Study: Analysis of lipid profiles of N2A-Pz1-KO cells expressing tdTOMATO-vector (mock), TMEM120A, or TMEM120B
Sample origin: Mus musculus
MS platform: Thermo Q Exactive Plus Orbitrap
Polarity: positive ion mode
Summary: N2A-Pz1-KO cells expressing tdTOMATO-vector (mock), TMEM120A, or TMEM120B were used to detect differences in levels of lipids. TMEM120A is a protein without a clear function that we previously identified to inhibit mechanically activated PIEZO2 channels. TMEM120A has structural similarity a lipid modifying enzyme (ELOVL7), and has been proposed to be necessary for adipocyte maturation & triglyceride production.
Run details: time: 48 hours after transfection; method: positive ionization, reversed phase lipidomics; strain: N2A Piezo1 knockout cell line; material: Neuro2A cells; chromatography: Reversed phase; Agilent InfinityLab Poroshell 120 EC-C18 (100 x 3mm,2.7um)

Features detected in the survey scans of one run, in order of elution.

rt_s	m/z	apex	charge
383	255.1588	7.5e5	1
383	272.1852	4.7e5	1
383	277.1406	2.3e5	1
390	283.1172	5.7e5	1
391	425.1564	5.4e5	1
391	403.1747	3.0e5	-
392	420.2010	3.6e5	1
394	263.0811	2.4e5	1
395	378.2117	2.7e5	-
397	460.2687	1.1e6	1
397	267.1223	5.4e5	1
397	418.2217	5.3e5	1
397	425.1354	4.5e5	1
397	500.2806	3.1e5	1
397	430.2026	3.1e5	1
397	448.2131	2.6e5	1
397	435.1579	1.9e5	1
398	445.2327	3.5e5	1
398	446.2530	2.9e5	1
398	790.3786	2.6e5	1
398	385.1640	2.4e5	1
399	219.0537	1.3e6	-
400	245.1144	3.0e5	1
401	319.1859	1.3e6	1
401	389.2639	3.2e5	1
401	205.1221	2.4e5	-
402	302.1593	5.0e5	1
402	272.9364	3.3e5	-
402	324.1412	2.1e5	-
403	403.2798	1.9e5	-
404	354.9394	4.2e5	-
404	466.1751	7.4e5	1
404	236.0293	3.3e5	-
407	278.9534	1.2e6	-
408	449.1484	2.8e5	1
410	348.9662	7.0e5	-
410	332.9939	5.1e5	-
410	370.9118	4.3e5	-
410	233.0307	2.7e5	-
411	360.9563	2.0e5	-
412	348.3103	2.7e5	1
413	498.2822	1.4e6	1
416	280.1877	3.4e5	1
416	316.2842	2.3e5	-
417	258.2060	7.1e5	1
418	311.1848	6.5e5	1
418	263.0558	3.3e5	-
418	456.2351	2.7e5	1
418	213.1482	2.4e5	-
419	318.2996	1.6e6	1
419	223.0633	1.3e6	-
420	233.0671	2.6e5	-
420	253.1795	3.6e5	-
420	275.2707	2.4e5	-
420	224.0629	2.3e5	-
421	296.2554	8.3e5	1
421	362.2873	5.3e5	1
421	361.2909	3.6e5	-
421	257.2219	2.2e5	-
422	269.1745	8.6e5	-
422	239.1273	6.3e5	-
422	370.2946	2.1e5	1
422	350.9665	2.0e5	-
423	317.2841	1.1e6	1
423	286.2007	5.7e5	1
423	274.2657	4.8e5	-
423	274.2673	3.8e5	-
423	213.1482	3.7e5	1
424	235.1300	4.9e5	1
424	420.2010	4.2e5	1
424	275.2707	2.1e5	-
424	249.2056	1.8e5	-
425	356.2789	2.3e5	1
425	239.1274	6.0e5	-
425	288.9086	3.1e5	-
427	258.1696	1.9e5	-
429	269.1747	4.8e5	-
429	227.1638	3.2e5	-
429	416.1093	2.2e5	-
430	252.2294	2.8e5	1
430	274.2549	5.4e5	1
431	256.2267	2.1e5	-
432	331.0017	4.9e5	-
432	227.1638	4.7e5	-
432	270.3151	4.4e5	1
432	214.2526	3.4e5	1
432	211.1689	2.8e5	-
432	414.1123	2.0e5	-
433	249.1456	2.1e5	-
434	228.1955	1.5e6	1
435	296.2190	7.9e5	1
435	227.1638	4.9e5	1
437	332.2960	6.5e5	1
437	306.2634	1.9e5	-
438	289.2924	1.6e6	1
439	272.2580	4.2e5	-
439	403.2303	3.8e5	-
439	237.1845	2.1e5	-
440	316.1256	5.3e5	-
441	244.2631	7.2e5	-
442	516.3315	1.2e6	1
442	437.1928	8.9e5	1
442	354.2844	4.8e5	-
442	253.1794	4.1e5	-
442	594.1599	2.1e5	-
443	402.2269	1.5e6	-
443	460.2687	1.4e6	1
443	301.2844	1.2e6	1
443	416.2425	5.5e5	1
443	209.1533	4.9e5	-
443	488.3000	4.8e5	1
445	307.2474	4.4e5	-
445	288.2529	2.7e5	-
446	324.2739	3.7e5	1
446	211.1688	2.7e5	-
446	231.1588	3.8e5	1
446	253.1795	3.5e5	-
448	248.1852	2.0e5	-
449	253.1405	2.5e5	-
449	269.1745	2.2e5	-
451	239.1613	5.8e5	-
453	269.1747	2.0e5	-
457	253.1796	3.4e5	-
459	211.1689	3.0e5	-
459	388.3052	2.1e5	1
460	343.2951	1.1e6	1
460	320.2427	2.2e5	-
461	409.1745	9.0e5	1
461	488.3131	7.8e5	1
461	474.2975	7.4e5	1
461	365.2770	3.4e5	-
462	404.2192	5.3e5	1
462	432.2503	3.4e5	1
463	409.2368	6.9e5	1
463	484.2537	5.5e5	1
464	431.2188	3.1e5	-
465	382.3157	6.7e5	-
465	275.1274	2.4e5	-
467	304.2841	1.8e6	1
467	256.2994	5.4e5	1
467	440.2767	4.0e5	1
467	469.4029	4.0e5	-
467	209.1897	1.8e6	1
468	302.3049	1.1e6	1
468	455.3871	6.2e5	1
468	322.2583	4.9e5	-
468	311.1258	3.0e5	-
469	244.2268	6.7e5	1
469	441.3715	3.0e5	1
470	370.2946	2.1e5	1
471	302.1382	9.3e5	-
471	298.3463	6.6e5	-
471	616.1760	5.3e5	1
471	283.1874	5.2e5	1
471	327.2135	2.4e5	-
471	305.2318	2.2e5	-
473	285.1116	4.7e5	1
473	335.2185	2.0e5	-
473	307.0935	7.8e5	-
473	330.2633	3.6e5	1
475	310.2008	4.7e5	-
475	223.0633	4.1e5	-
476	414.1823	1.1e6	-
476	459.3550	3.9e5	1
476	349.0594	3.3e5	-
476	429.2014	3.1e5	-
476	278.2321	2.1e5	-
476	538.4936	2.0e5	1
476	360.3273	2.0e5	-
477	437.3731	8.9e5	1
477	261.2056	5.4e5	1
477	332.1192	2.1e5	-
478	453.9052	2.4e5	-
478	297.0819	2.2e5	-
478	428.1981	1.1e6	-
478	415.1857	2.8e5	-
478	298.2735	2.4e5	-
479	228.1955	7.6e5	1
479	265.2158	2.4e5	-
479	344.1041	2.3e5	-
479	303.1415	2.1e5	-
479	278.2474	1.9e5	-
480	431.8910	5.0e5	-
480	225.1821	3.0e5	-
481	324.2503	3.3e5	-
481	414.3208	3.0e5	1
481	479.9396	2.1e5	-
482	500.2613	5.4e5	1
482	473.9485	3.2e5	-
483	475.9455	5.8e5	-
483	468.8435	2.1e5	-
483	451.9082	8.4e5	-
484	450.8724	1.4e6	1
484	445.9171	1.2e6	-
484	477.9425	4.7e5	-
484	291.1951	3.7e5	1
484	466.2922	3.3e5	-
484	331.1874	3.3e5	1
484	542.3083	3.2e5	1
484	374.3257	2.3e5	-
